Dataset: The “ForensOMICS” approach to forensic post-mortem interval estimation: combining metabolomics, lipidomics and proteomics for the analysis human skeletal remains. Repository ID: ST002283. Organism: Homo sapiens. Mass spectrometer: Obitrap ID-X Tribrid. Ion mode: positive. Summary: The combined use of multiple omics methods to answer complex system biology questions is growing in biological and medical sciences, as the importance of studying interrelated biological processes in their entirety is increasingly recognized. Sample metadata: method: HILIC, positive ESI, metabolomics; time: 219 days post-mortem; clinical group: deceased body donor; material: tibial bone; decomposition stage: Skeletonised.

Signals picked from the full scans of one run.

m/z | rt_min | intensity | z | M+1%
233.1277 | 3.58 | 1.6e5 | - | -
167.0921 | 3.58 | 1.1e5 | - | -
187.0570 | 3.58 | 1.1e5 | - | -
269.1275 | 3.58 | 8.0e4 | - | -
109.0756 | 3.58 | 7.4e4 | - | -
156.1377 | 3.58 | 6.2e4 | - | -
642.1100 | 3.58 | 5.4e4 | - | -
663.4523 | 3.58 | 4.3e4 | - | -
123.9639 | 3.58 | 4.3e4 | - | -
936.5651 | 3.58 | 4.2e4 | - | -
166.0856 | 3.58 | 4.1e4 | - | -
158.1534 | 3.58 | 4.1e4 | - | -
162.1020 | 3.58 | 3.8e4 | - | -
297.2415 | 3.58 | 3.8e4 | - | -
945.6490 | 3.60 | 4.2e4 | - | -
201.1591 | 3.61 | 7.1e4 | - | -
247.1433 | 3.61 | 4.9e4 | - | -
246.1692 | 3.61 | 4.5e4 | - | -
178.0605 | 3.62 | 8.4e4 | - | -
189.1016 | 3.63 | 1.2e5 | - | -
166.0970 | 3.64 | 1.0e5 | - | -
229.1176 | 3.65 | 8.1e4 | - | -
188.1275 | 3.66 | 2.4e5 | - | -
217.1540 | 3.66 | 1.2e5 | - | -
140.0813 | 3.66 | 9.9e4 | - | -
598.0841 | 3.66 | 9.5e4 | - | -
251.0995 | 3.66 | 6.2e4 | - | -
328.1493 | 3.66 | 6.1e4 | - | -
185.1279 | 3.66 | 5.7e4 | - | -
231.1332 | 3.66 | 5.1e4 | - | -
859.1011 | 3.66 | 4.6e4 | - | -
217.1048 | 3.66 | 4.6e4 | - | -
225.1226 | 3.66 | 4.5e4 | - | -
578.7454 | 3.66 | 4.5e4 | - | -
401.7631 | 3.66 | 4.3e4 | - | -
279.1582 | 3.66 | 3.9e4 | - | -
169.1442 | 3.66 | 3.7e4 | - | -
513.8165 | 3.67 | 1.4e5 | - | -
573.8489 | 3.67 | 1.4e5 | - | -
299.1705 | 3.67 | 4.5e4 | - | -
140.0701 | 3.67 | 4.4e4 | - | -
147.0912 | 3.68 | 1.5e5 | - | -
208.1326 | 3.68 | 5.7e4 | - | -
300.1545 | 3.69 | 5.4e4 | - | -
235.1433 | 3.69 | 5.1e4 | - | -
138.0909 | 3.69 | 4.8e4 | - | -
179.1173 | 3.70 | 2.3e5 | - | -
116.0702 | 3.70 | 1.0e5 | - | -
206.1745 | 3.70 | 6.1e4 | - | -
141.0654 | 3.70 | 5.8e4 | - | -
305.3023 | 3.70 | 4.3e4 | - | -
393.2094 | 3.70 | 4.3e4 | - | -
577.7424 | 3.73 | 1.9e5 | - | -
146.0708 | 3.73 | 1.4e5 | - | -
174.1232 | 3.73 | 1.0e5 | - | -
536.4020 | 3.73 | 1.0e5 | - | -
199.1435 | 3.73 | 9.6e4 | - | -
252.0949 | 3.73 | 4.3e4 | - | -
369.2493 | 3.74 | 1.5e5 | - | -
469.3599 | 3.74 | 1.2e5 | - | -
220.1326 | 3.74 | 1.1e5 | - | -
993.7462 | 3.74 | 1.1e5 | - | -
607.7626 | 3.74 | 1.1e5 | - | -
721.5049 | 3.74 | 1.0e5 | - | -
165.1017 | 3.74 | 9.0e4 | - | -
690.9946 | 3.74 | 8.7e4 | - | -
150.0908 | 3.74 | 8.5e4 | - | -
286.1391 | 3.74 | 8.4e4 | - | -
153.1130 | 3.74 | 7.3e4 | - | -
192.0471 | 3.74 | 7.3e4 | - | -
866.0956 | 3.74 | 7.1e4 | - | -
624.9555 | 3.74 | 7.1e4 | - | -
729.5901 | 3.74 | 6.7e4 | - | -
308.1210 | 3.74 | 6.7e4 | - | -
666.1296 | 3.74 | 6.4e4 | - | -
841.5213 | 3.74 | 5.7e4 | - | -
612.4249 | 3.74 | 5.3e4 | - | -
171.1123 | 3.74 | 5.0e4 | - | -
732.4588 | 3.74 | 5.0e4 | - | -
205.0964 | 3.74 | 5.0e4 | - | -
598.4181 | 3.74 | 4.9e4 | - | -
284.2059 | 3.74 | 4.8e4 | - | -
207.0871 | 3.74 | 4.0e4 | - | -
519.3755 | 3.74 | 4.0e4 | - | -
341.1449 | 3.74 | 4.0e4 | - | -
628.3819 | 3.74 | 3.9e4 | - | -
600.3813 | 3.74 | 3.8e4 | - | -
672.4086 | 3.74 | 3.8e4 | - | -
688.4835 | 3.74 | 3.8e4 | - | -
849.5165 | 3.74 | 3.7e4 | - | -
331.0014 | 3.74 | 3.7e4 | - | -
924.6385 | 3.74 | 3.7e4 | - | -
122.0960 | 3.75 | 6.7e4 | - | -
269.1124 | 3.75 | 4.5e4 | - | -
105.0695 | 3.77 | 2.0e5 | - | -
136.0864 | 3.77 | 1.4e5 | - | -
240.1699 | 3.77 | 1.2e5 | - | -
843.5811 | 3.77 | 1.2e5 | - | -
177.1017 | 3.77 | 8.8e4 | - | -
627.1003 | 3.77 | 8.2e4 | 3 | 106
514.3892 | 3.77 | 7.5e4 | - | -
420.4042 | 3.77 | 6.5e4 | - | -
888.1099 | 3.77 | 6.5e4 | - | -
646.9683 | 3.77 | 6.4e4 | - | -
637.1129 | 3.77 | 6.2e4 | - | -
946.1509 | 3.77 | 6.2e4 | - | -
134.0960 | 3.77 | 6.1e4 | - | -
866.5969 | 3.77 | 5.1e4 | - | -
139.0497 | 3.77 | 4.6e4 | - | -
351.1333 | 3.77 | 4.4e4 | - | -
223.1171 | 3.77 | 4.4e4 | - | -
195.0983 | 3.77 | 4.1e4 | - | -
350.3259 | 3.77 | 4.0e4 | - | -
150.0769 | 3.77 | 4.0e4 | - | -
279.1332 | 3.78 | 9.8e4 | - | -
174.1020 | 3.78 | 5.8e4 | - | -
138.0545 | 3.79 | 7.2e4 | - | -
583.7425 | 3.79 | 3.9e4 | - | -
126.1021 | 3.81 | 7.3e4 | - | -
564.0706 | 3.81 | 6.1e4 | - | -
887.6073 | 3.81 | 5.7e4 | - | -
445.7891 | 3.81 | 4.3e4 | - | -
701.5585 | 3.81 | 4.3e4 | - | -
267.1697 | 3.81 | 4.1e4 | - | -
584.4719 | 3.81 | 3.8e4 | - | -
184.1074 | 3.82 | 2.8e5 | - | -
535.9005 | 3.82 | 2.7e5 | - | -
948.7166 | 3.82 | 2.1e5 | 1 | 58
198.0788 | 3.82 | 1.5e5 | - | -
621.7683 | 3.82 | 1.4e5 | - | -
169.1329 | 3.82 | 1.4e5 | - | -
526.4301 | 3.82 | 1.4e5 | - | -
578.4119 | 3.82 | 1.2e5 | - | -
597.7494 | 3.82 | 1.2e5 | - | -
554.0577 | 3.82 | 1.2e5 | - | -
166.0969 | 3.82 | 1.1e5 | - | -
577.8668 | 3.82 | 1.0e5 | - | -
114.1021 | 3.82 | 1.0e5 | - | -
773.6158 | 3.82 | 9.5e4 | - | -
231.1121 | 3.82 | 9.4e4 | - | -
210.1594 | 3.82 | 9.2e4 | - | -
800.5583 | 3.82 | 9.1e4 | - | -
167.1286 | 3.82 | 8.4e4 | - | -
208.1074 | 3.82 | 8.3e4 | - | -
314.1702 | 3.82 | 8.2e4 | - | -
880.6123 | 3.82 | 8.2e4 | - | -
668.9819 | 3.82 | 8.2e4 | - | -
537.5339 | 3.82 | 6.8e4 | - | -
945.6489 | 3.82 | 6.7e4 | - | -
424.3625 | 3.82 | 6.6e4 | - | -
614.4822 | 3.82 | 6.3e4 | - | -
186.1230 | 3.82 | 5.9e4 | - | -
328.2321 | 3.82 | 5.6e4 | - | -
833.6368 | 3.82 | 5.5e4 | - | -
109.0756 | 3.82 | 5.4e4 | - | -
240.1335 | 3.82 | 5.1e4 | - | -
298.1854 | 3.82 | 5.0e4 | - | -
375.3466 | 3.82 | 4.9e4 | - | -
274.2732 | 3.82 | 4.6e4 | - | -
217.0964 | 3.82 | 4.4e4 | - | -
126.1272 | 3.82 | 4.4e4 | - | -
250.9992 | 3.82 | 4.2e4 | - | -
385.3786 | 3.82 | 4.2e4 | - | -
163.0860 | 3.82 | 3.9e4 | - | -
818.6451 | 3.82 | 3.9e4 | - | -
333.2988 | 3.82 | 3.8e4 | - | -
142.0968 | 3.83 | 1.5e5 | - | -
640.4021 | 3.83 | 4.1e4 | - | -
127.0578 | 3.83 | 3.8e4 | - | -
190.0968 | 3.85 | 7.9e4 | - | -
126.0657 | 3.85 | 4.6e4 | - | -
186.2210 | 3.85 | 4.4e4 | - | -
315.2631 | 3.85 | 3.9e4 | - | -
142.1221 | 3.86 | 2.9e5 | - | -
142.0970 | 3.86 | 2.6e5 | - | -
110.0596 | 3.86 | 1.3e5 | - | -
593.0868 | 3.86 | 1.1e5 | - | -
254.1491 | 3.86 | 4.2e4 | - | -
287.0839 | 3.89 | 8.1e4 | - | -
370.2081 | 3.89 | 5.6e4 | - | -
226.1179 | 3.90 | 5.5e4 | - | -
950.7240 | 3.90 | 4.2e4 | - | -
597.5114 | 3.90 | 3.9e4 | - | -
180.1013 | 3.91 | 1.2e5 | - | -
223.1434 | 3.91 | 1.2e5 | - | -
167.1173 | 3.91 | 1.0e5 | - | -
334.2216 | 3.91 | 8.2e4 | - | -
119.0599 | 3.91 | 5.8e4 | - | -
757.0333 | 3.91 | 5.5e4 | - | -
936.5646 | 3.91 | 4.3e4 | - | -
148.0864 | 3.91 | 4.0e4 | - | -
178.1220 | 3.93 | 8.8e4 | - | -
255.1120 | 3.93 | 7.6e4 | - | -
583.7425 | 3.93 | 7.4e4 | - | -
528.9062 | 3.93 | 5.6e4 | - | -
653.4124 | 3.93 | 5.4e4 | - | -
162.0908 | 3.93 | 5.1e4 | - | -
221.1278 | 3.93 | 4.9e4 | - | -
401.7630 | 3.93 | 4.0e4 | - | -
183.1122 | 3.93 | 4.0e4 | - | -
